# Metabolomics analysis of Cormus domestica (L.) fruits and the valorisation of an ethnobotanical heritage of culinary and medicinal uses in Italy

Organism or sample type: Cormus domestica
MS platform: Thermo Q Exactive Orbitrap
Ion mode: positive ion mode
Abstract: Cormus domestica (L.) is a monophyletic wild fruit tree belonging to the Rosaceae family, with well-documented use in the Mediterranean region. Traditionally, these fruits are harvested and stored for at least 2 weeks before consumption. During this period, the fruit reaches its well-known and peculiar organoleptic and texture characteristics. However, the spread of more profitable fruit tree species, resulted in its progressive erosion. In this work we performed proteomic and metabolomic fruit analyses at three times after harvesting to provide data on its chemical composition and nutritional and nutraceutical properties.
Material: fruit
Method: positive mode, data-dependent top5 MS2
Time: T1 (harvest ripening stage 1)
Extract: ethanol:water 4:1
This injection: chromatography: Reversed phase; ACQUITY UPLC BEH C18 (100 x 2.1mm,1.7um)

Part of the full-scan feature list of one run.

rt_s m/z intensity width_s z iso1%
25 158.0123 1.5e7 3 - -
25 247.0148 1.4e7 3 - -
25 200.9729 1.3e7 3 - -
25 214.9884 1.2e7 3 - -
25 91.0239 1.0e7 3 - -
25 181.0018 9.9e6 3 - -
25 246.9437 9.9e6 3 - -
25 106.9630 9.6e6 3 - -
25 198.9398 9.4e6 3 - -
25 143.0356 9.1e6 3 - -
25 218.9480 8.8e6 3 - -
25 133.9989 8.6e6 3 - -
25 146.0297 7.6e6 3 - -
25 156.0140 6.8e6 3 1 14
27 105.1102 2.1e7 2 - -
28 221.0420 1.3e9 2 - -
28 219.0264 1.1e9 3 1 6
28 104.0705 1.5e8 2 1 5
28 383.0947 1.1e8 2 1 12
28 223.0401 9.7e7 2 - -
28 147.0762 4.7e7 3 1 4
28 133.0606 3.9e7 4 - -
28 106.0497 2.6e7 2 - -
28 543.1318 1.9e7 2 - -
28 249.0368 1.6e7 3 - -
28 86.0599 1.4e7 2 - -
28 90.0548 1.1e7 2 - -
28 201.0158 8.9e6 4 - -
28 270.1181 6.9e6 3 - -
29 116.0704 4.8e8 3 - -
29 381.0791 1.5e8 3 - -
29 166.0531 1.1e8 3 - -
29 146.0809 6.5e7 3 - -
29 266.1232 6.3e7 3 - -
29 148.0602 4.1e7 3 - -
29 130.0497 3.1e7 3 - -
29 87.0439 2.6e7 6 - -
29 258.1098 1.5e7 3 - -
29 110.0599 1.1e7 3 - -
29 309.1178 1.1e7 3 - -
